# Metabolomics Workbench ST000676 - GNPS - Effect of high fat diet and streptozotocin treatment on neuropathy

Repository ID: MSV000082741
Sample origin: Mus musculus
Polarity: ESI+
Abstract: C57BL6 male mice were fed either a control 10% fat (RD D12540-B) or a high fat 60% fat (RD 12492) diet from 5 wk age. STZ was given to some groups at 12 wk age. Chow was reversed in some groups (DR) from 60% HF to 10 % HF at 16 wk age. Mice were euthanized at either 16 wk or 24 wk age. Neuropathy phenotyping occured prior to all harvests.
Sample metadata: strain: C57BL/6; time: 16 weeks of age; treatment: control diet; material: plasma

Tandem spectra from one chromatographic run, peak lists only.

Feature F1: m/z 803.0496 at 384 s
above 50% of base peak: 803.0516. 10-50%: 504.3429, 786.5801, 784.5754, 184.0761, 782.5911, 502.3428, 601.5026, 503.3114, 785.6095.

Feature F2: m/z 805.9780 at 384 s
above 50% of base peak: 785.5860, 784.5855, 184.0722, 747.4969, 623.4988. 10-50%: 747.5638, 786.5887. below 10%: 601.5128, 622.4920, 780.5495.

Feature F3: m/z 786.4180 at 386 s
above 50% of base peak: 184.0730, 185.0758. 10-50%: 186.0777, 784.0819. below 10%: 124.9998.

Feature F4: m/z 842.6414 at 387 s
above 50% of base peak: 784.5856. 10-50%: 842.6347, 184.0726.

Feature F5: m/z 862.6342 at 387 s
above 50% of base peak: 862.6322. 10-50%: 806.5730, 184.0723. below 10%: 780.5408.

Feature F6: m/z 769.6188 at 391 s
above 50% of base peak: 580.5387. 10-50%: 579.5364. below 10%: 752.5541.

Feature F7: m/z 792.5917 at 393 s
above 50% of base peak: 792.5912. 10-50%: 734.5710, 184.0726. below 10%: 651.5312.

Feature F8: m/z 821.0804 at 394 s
above 50% of base peak: 734.5707, 184.0721. 10-50%: 810.5998, 811.5931, 809.5887, 808.5820, 185.0756, 821.0806, 807.5726, 784.5851.

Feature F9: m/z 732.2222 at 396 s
above 50% of base peak: 184.0726. 10-50%: 185.0758.

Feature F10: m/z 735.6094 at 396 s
above 50% of base peak: 184.0727. 10-50%: 185.0757, 733.2280. below 10%: 124.9995.

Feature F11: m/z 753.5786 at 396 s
above 50% of base peak: 753.5772. 10-50%: 694.5169, 580.5402. below 10%: 570.5329, 736.5847, 581.5308, 478.3440, 734.5571, 736.5579, 735.5987.

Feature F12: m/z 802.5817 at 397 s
above 50% of base peak: 744.5866, 802.5800. 10-50%: 184.0722. below 10%: 772.5892, 784.6163, 219.1740, 794.5672.

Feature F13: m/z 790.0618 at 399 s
above 50% of base peak: 731.5009, 184.0726. 10-50%: 605.5565, 760.5867, 790.0562, 782.5729, 784.5772, 607.4939, 761.5897, 649.5164.

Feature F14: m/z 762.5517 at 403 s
above 50% of base peak: 184.0722, 185.0748. 10-50%: 186.0768, 760.1597. below 10%: 124.9995.

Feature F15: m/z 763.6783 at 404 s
above 50% of base peak: 184.0727, 185.0756. 10-50%: 186.0773. below 10%: 761.1522, 187.0802.

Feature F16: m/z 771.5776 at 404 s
above 50% of base peak: 760.5867. 10-50%: 184.0730, 761.5887, 723.4933. below 10%: 599.4995, 185.0758, 194.0576, 578.5231.

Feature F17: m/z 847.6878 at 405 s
above 50% of base peak: 760.5853. 10-50%: 184.0731. below 10%: 847.6843.

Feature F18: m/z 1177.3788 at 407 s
above 50% of base peak: 760.5849, 808.5817, 786.5987. 10-50%: 1177.3768, 782.5687, 834.5999, 761.5907, 783.5709, 809.5853, 184.0721.

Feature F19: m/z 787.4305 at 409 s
above 50% of base peak: 184.0722. 10-50%: 185.0750, 785.0940. below 10%: 124.9997.

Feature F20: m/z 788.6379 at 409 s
above 50% of base peak: 184.0724. 10-50%: 185.0757, 186.0773, 786.0945. below 10%: 124.9993.

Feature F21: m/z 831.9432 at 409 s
above 50% of base peak: 773.5095, 649.5148. 10-50%: 810.6038, 811.6040, 184.0727. below 10%: 627.5360, 812.6003, 786.6008, 146.9823.

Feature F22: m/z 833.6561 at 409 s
above 50% of base peak: 774.5142, 650.5196. 10-50%: 649.5159, 810.6047. below 10%: 773.5103, 184.0727, 628.5421.

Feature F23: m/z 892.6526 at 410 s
above 50% of base peak: 834.6064. 10-50%: 184.0736. below 10%: 526.3086, 810.6384.

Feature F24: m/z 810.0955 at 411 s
above 50% of base peak: 184.0721. 10-50%: 808.0176, 124.9991. below 10%: 524.3719, 184.9612, 86.0972.

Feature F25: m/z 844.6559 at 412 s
above 50% of base peak: 786.6033. 10-50%: 844.6532, 184.0722.

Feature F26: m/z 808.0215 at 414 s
above 50% of base peak: 787.6042, 786.5995. 10-50%: 749.5088, 625.5168, 788.6047, 184.0723. below 10%: 603.5367.

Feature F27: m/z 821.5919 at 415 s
above 50% of base peak: 821.6014. 10-50%: 810.6008. below 10%: 194.0572, 628.5385, 184.0731, 808.5849, 811.6091, 787.6076, 786.6151, 809.5934.

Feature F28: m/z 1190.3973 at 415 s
above 50% of base peak: 808.5864, 786.6028. 10-50%: 1190.3923, 809.5852. below 10%: 787.6098, 749.5081, 184.0721.

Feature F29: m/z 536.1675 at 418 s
above 50% of base peak: 536.1682, 281.0488. 10-50%: 503.1146, 519.1349, 341.0118, 147.0655. below 10%: 415.0548, 265.0197, 223.0616, 221.0861.

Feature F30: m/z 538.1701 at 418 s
above 50% of base peak: 520.5178, 538.1680, 264.2679. 10-50%: 505.1114, 283.0454, 520.4966, 282.2828, 502.4996, 281.0470, 252.2698.

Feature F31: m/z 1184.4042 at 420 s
above 50% of base peak: 808.5873, 786.6066, 774.6048, 796.5841. 10-50%: 787.5977, 813.6379, 809.5970, 812.6166, 184.0729, 746.5926.

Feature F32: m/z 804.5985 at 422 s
above 50% of base peak: 746.6066. 10-50%: 184.0722. below 10%: 796.5808, 774.6002.

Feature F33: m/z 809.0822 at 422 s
above 50% of base peak: 184.0719, 787.6058. 10-50%: 750.5075, 626.5262, 786.6029, 625.5185, 749.5168, 788.6072, 809.0752. below 10%: 603.5331.

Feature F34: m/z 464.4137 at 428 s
above 50% of base peak: 405.3730. 10-50%: 447.3753. below 10%: 429.3567, 447.3980, 181.1184.

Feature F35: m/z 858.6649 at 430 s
above 50% of base peak: 800.6179. 10-50%: 799.5267. below 10%: 184.0728, 675.5325.

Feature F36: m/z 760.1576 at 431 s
above 50% of base peak: 184.0729. below 10%: 185.0758.

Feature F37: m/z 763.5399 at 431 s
above 50% of base peak: 184.0722. 10-50%: 185.0753, 761.1715. below 10%: 124.9997.

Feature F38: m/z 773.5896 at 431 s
above 50% of base peak: 184.0731, 762.5999. 10-50%: 185.0763, 725.5197. below 10%: 763.5989, 632.5651, 601.5140.

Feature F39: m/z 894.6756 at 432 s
above 50% of base peak: 836.6208. 10-50%: 812.6232, 812.5933. below 10%: 184.0739, 807.5686, 762.5959, 616.1701, 753.5441, 850.6054.

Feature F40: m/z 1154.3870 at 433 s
above 50% of base peak: 1154.3817, 784.5975, 784.5669, 762.5948, 762.6171. 10-50%: 810.5824, 810.6163, 785.5930, 764.6257, 1137.8273.

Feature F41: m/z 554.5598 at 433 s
above 50% of base peak: 536.5316. 10-50%: 265.2715, 264.2683, 266.2748, 518.5194. below 10%: 283.2831, 534.5282, 506.5225.

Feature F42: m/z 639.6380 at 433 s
above 50% of base peak: 639.6401. 10-50%: 88.1123, 534.5278. below 10%: 552.5349, 622.3255, 622.4130, 622.3049, 510.1896, 264.2632, 509.1785.

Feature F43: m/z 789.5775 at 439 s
above 50% of base peak: 184.0721. 10-50%: 185.0747, 787.1043. below 10%: 124.9993, 525.3738, 184.9606.

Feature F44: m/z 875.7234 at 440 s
above 50% of base peak: 788.6191. 10-50%: 184.0721.

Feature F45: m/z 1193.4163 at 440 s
above 50% of base peak: 1193.4000, 810.5956, 788.6189, 833.6588. 10-50%: 834.6524, 811.6273, 811.5936. below 10%: 811.6558, 789.6017, 834.6935.

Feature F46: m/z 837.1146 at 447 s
above 50% of base peak: 778.5443, 654.5513, 777.5363. 10-50%: 653.5478, 837.1169, 632.5701, 184.0722, 631.5628. below 10%: 146.9805, 814.6299.

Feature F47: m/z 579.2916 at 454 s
above 50% of base peak: 301.1414. 10-50%: 579.2924.

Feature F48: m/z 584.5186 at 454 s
above 50% of base peak: 549.4886. 10-50%: 313.2751, 311.2613. below 10%: 567.5007, 339.2817, 369.3551, 567.5194, 262.2465, 285.2443.

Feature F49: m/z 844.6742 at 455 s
above 50% of base peak: 844.6814, 682.6351. 10-50%: 664.6240, 786.6023. below 10%: 788.6152, 646.6146, 184.0722.

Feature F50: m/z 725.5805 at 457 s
above 50% of base peak: 665.4686. 10-50%: 652.4202, 708.4835. below 10%: 609.3932, 497.2684, 664.4474, 685.4391, 608.3962, 553.3361, 59.0619.

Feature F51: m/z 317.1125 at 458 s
above 50% of base peak: 256.9670, 128.9510, 102.0919, 275.1528, 257.9691. 10-50%: 256.9511, 95.0846, 216.1121.

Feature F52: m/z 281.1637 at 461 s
above 50% of base peak: 151.0278, 150.0255, 149.0227. 10-50%: 281.1656, 207.0906. below 10%: 206.0877, 121.0262.

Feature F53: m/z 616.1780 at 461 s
above 50% of base peak: 616.1721. 10-50%: 557.1684. below 10%: 599.4931, 498.1292, 599.4518.

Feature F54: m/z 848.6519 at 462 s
above 50% of base peak: 848.6597, 790.6349. 10-50%: 184.0721.

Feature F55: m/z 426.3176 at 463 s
above 50% of base peak: 426.3221. 10-50%: 162.9478, 417.3154, 264.2718, 417.8276. below 10%: 374.3832, 222.0244, 404.3139, 265.2784, 404.3384.

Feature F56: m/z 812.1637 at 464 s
above 50% of base peak: 809.6498, 810.6566, 184.0717, 787.6717, 753.5484, 788.6753. 10-50%: 812.1640, 752.5837, 750.5787, 776.5880.

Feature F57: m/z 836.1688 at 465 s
above 50% of base peak: 777.5989. 10-50%: 653.6045, 776.5940, 652.6008. below 10%: 836.1697.

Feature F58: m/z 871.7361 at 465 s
above 50% of base peak: 813.6869. 10-50%: 871.7393, 184.0735.

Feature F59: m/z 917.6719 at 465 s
above 50% of base peak: 917.6723, 835.6679. 10-50%: 776.5917. below 10%: 816.6473, 652.5946.

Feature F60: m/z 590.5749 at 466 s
above 50% of base peak: 590.5704. 10-50%: 195.1213. below 10%: 573.4076, 133.0845, 447.2609, 391.3429, 89.0596, 573.3846, 377.3319, 177.1139.

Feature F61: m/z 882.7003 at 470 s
above 50% of base peak: 824.6526. 10-50%: 824.5477. below 10%: 184.0731, 800.5462, 823.5679, 822.6362, 844.5528.

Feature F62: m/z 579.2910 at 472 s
above 50% of base peak: 301.1412. 10-50%: 579.2943.

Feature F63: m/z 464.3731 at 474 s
above 50% of base peak: 464.3738, 74.0971. 10-50%: 341.0230, 343.0123, 447.1125. below 10%: 301.1364, 431.0722, 382.4104, 431.1806, 326.9877.

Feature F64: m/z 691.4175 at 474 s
above 50% of base peak: 413.2662. 10-50%: 301.1409, 691.4170.

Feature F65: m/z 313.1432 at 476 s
above 50% of base peak: 149.0226, 91.0530. 10-50%: 205.0862, 281.2490, 269.0374. below 10%: 105.0301, 239.0696, 197.1486, 187.0322.

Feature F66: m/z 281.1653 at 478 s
above 50% of base peak: 151.0282, 150.0264. 10-50%: 149.0225, 281.1638, 207.0901. below 10%: 206.0879.

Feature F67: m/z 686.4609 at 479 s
above 50% of base peak: 391.2833. 10-50%: 279.1581, 149.0229. below 10%: 205.0834, 167.0316.

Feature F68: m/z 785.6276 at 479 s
above 50% of base peak: 767.6584. 10-50%: 605.6061, 264.2682, 587.5936. below 10%: 265.2714, 623.6124, 604.6016.

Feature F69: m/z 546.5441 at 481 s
above 50% of base peak: 546.5451. 10-50%: 151.0955. below 10%: 529.3706, 347.3196, 89.0603, 403.2266, 333.2982, 529.5306, 133.0847, 428.3597.

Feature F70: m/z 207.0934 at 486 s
above 50% of base peak: 124.9379, 165.9637, 121.9750. 10-50%: 151.0242, 150.0207, 69.0377, 106.0375. below 10%: 123.0936.

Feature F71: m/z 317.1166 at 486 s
above 50% of base peak: 317.1156. 10-50%: 256.9641. below 10%: 300.2596, 298.9502, 282.2600, 257.1579, 88.1107, 168.9378, 59.0614, 210.9836.

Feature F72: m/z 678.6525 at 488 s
above 50% of base peak: 678.6491. 10-50%: 580.5389. below 10%: 59.0613, 602.5884, 661.4624, 643.5149, 618.1724, 661.4470, 619.1691, 616.8229.

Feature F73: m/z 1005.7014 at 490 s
above 50% of base peak: 1005.7020. 10-50%: 932.6163, 876.5552, 311.2009. below 10%: 219.1754, 820.4873, 255.1360, 367.2671, 423.3256, 988.6539.

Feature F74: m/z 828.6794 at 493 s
above 50% of base peak: 828.6852. 10-50%: 184.0725. below 10%: 769.4784, 645.4886, 810.6822, 817.7080, 816.7007, 818.7053, 815.7034, 648.6265.

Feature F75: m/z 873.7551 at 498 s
above 50% of base peak: 815.6984. 10-50%: 786.6077, 184.0718, 595.4583, 813.5375. below 10%: 645.6121, 268.9787, 837.6708, 772.2566, 815.6522.

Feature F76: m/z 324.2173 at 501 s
above 50% of base peak: 324.2154. 10-50%: 149.0227, 279.1638, 307.2686, 205.0861. below 10%: 264.9820, 142.1301, 88.1172, 85.1005, 282.1829.

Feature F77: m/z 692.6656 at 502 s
above 50% of base peak: 414.2690, 413.2659. 10-50%: 301.1396, 692.6700, 302.1429.

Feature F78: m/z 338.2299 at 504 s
above 50% of base peak: 59.0621. 10-50%: 60.0831, 60.0647. below 10%: 280.0954, 256.2649, 279.1571.

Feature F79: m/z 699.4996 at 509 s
above 50% of base peak: 699.4928. 10-50%: 601.5173, 579.5333. below 10%: 370.3533, 369.3488, 639.1714, 295.2172, 639.1472, 664.5950, 636.6564.

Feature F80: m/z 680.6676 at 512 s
above 50% of base peak: 680.6670. 10-50%: 663.4548, 59.0626. below 10%: 607.3922, 551.3313, 495.2640, 604.6008.

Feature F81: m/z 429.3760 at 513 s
above 50% of base peak: 429.3730. 10-50%: 165.0909. below 10%: 163.1131, 191.1046, 205.1230, 177.0903, 341.0099, 411.3582, 261.1791, 149.0999.

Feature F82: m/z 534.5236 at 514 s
above 50% of base peak: 534.5258. 10-50%: 516.5179, 264.2719. below 10%: 294.2788, 252.2733, 397.0306, 439.1322, 282.2740, 357.1980.

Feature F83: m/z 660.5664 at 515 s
above 50% of base peak: 429.3679, 445.3731. 10-50%: 295.2286, 369.3541, 643.4969, 625.6056, 496.8791. below 10%: 313.2685, 281.2536.

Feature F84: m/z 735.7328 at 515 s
above 50% of base peak: 735.7307. 10-50%: 88.1122, 630.6223. below 10%: 648.6308, 264.2732, 630.6628, 184.0742, 733.3771.

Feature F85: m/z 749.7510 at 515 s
above 50% of base peak: 749.7570. 10-50%: 102.1261, 630.6043, 648.6389. below 10%: 370.3571, 461.3073, 184.0710, 88.1144, 732.7373, 632.5812.

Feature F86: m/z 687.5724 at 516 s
above 50% of base peak: 687.5735. 10-50%: 369.3525, 392.2874. below 10%: 391.2830, 319.2233, 149.0227, 670.6063, 279.1583, 652.6005, 280.1627.

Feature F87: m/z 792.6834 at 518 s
above 50% of base peak: 493.3880, 310.3076. 10-50%: 385.2730, 603.5364, 88.1124, 607.5560, 519.4048. below 10%: 641.5515, 495.4109, 491.3637.

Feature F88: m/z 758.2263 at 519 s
above 50% of base peak: 758.2194. 10-50%: 184.0721. below 10%: 281.0519, 503.1093, 429.0903, 341.0179, 355.0699, 415.0390, 221.0841, 147.0639.

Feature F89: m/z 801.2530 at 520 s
above 50% of base peak: 801.2468, 219.1724. 10-50%: 184.0707, 784.5271. below 10%: 659.6198, 660.6447, 799.1222, 741.4821, 743.4896, 743.4569.

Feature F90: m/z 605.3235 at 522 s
above 50% of base peak: 605.3167. 10-50%: 279.1122. below 10%: 335.1746, 369.3495, 271.2076, 223.0485, 215.1450, 399.2492, 361.1891, 549.2558.

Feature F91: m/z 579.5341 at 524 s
above 50% of base peak: 301.1412. 10-50%: 579.5349.

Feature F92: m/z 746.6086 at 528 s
above 50% of base peak: 369.3514, 746.6005. below 10%: 711.5754, 711.6282.

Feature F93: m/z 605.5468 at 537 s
above 50% of base peak: 605.5464. below 10%: 279.1140, 335.1798, 271.2042, 223.0507, 215.1368, 493.1946, 587.6072, 549.2535, 297.1249.

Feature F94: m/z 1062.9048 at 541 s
above 50% of base peak: 672.6255, 1062.9034. 10-50%: 413.2656. below 10%: 1045.8470.

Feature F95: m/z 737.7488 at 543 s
above 50% of base peak: 737.7518. 10-50%: 88.1125, 702.5798, 632.6341, 579.5353. below 10%: 720.5228, 720.5902, 650.6434, 432.2815, 59.0625.

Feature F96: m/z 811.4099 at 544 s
above 50% of base peak: 811.4064. 10-50%: 709.3817. below 10%: 184.0725.

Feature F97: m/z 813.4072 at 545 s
above 50% of base peak: 813.4069. 10-50%: 711.3820. below 10%: 184.0722, 709.3861, 710.3906.

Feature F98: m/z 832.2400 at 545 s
above 50% of base peak: 832.2400. 10-50%: 355.0713. below 10%: 773.5123, 281.0496, 649.5182, 429.0908, 503.1114, 221.0855, 184.0739, 341.0208.

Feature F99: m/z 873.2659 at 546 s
above 50% of base peak: 873.2717. 10-50%: 786.6033. below 10%: 59.0632, 184.0729, 268.9807, 771.2680, 815.6445, 785.5681, 813.4398.

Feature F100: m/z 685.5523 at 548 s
above 50% of base peak: 685.5526. 10-50%: 468.4111, 440.3805, 467.4066. below 10%: 439.3782, 317.2090, 369.3511, 496.4438, 617.1732, 412.3490.
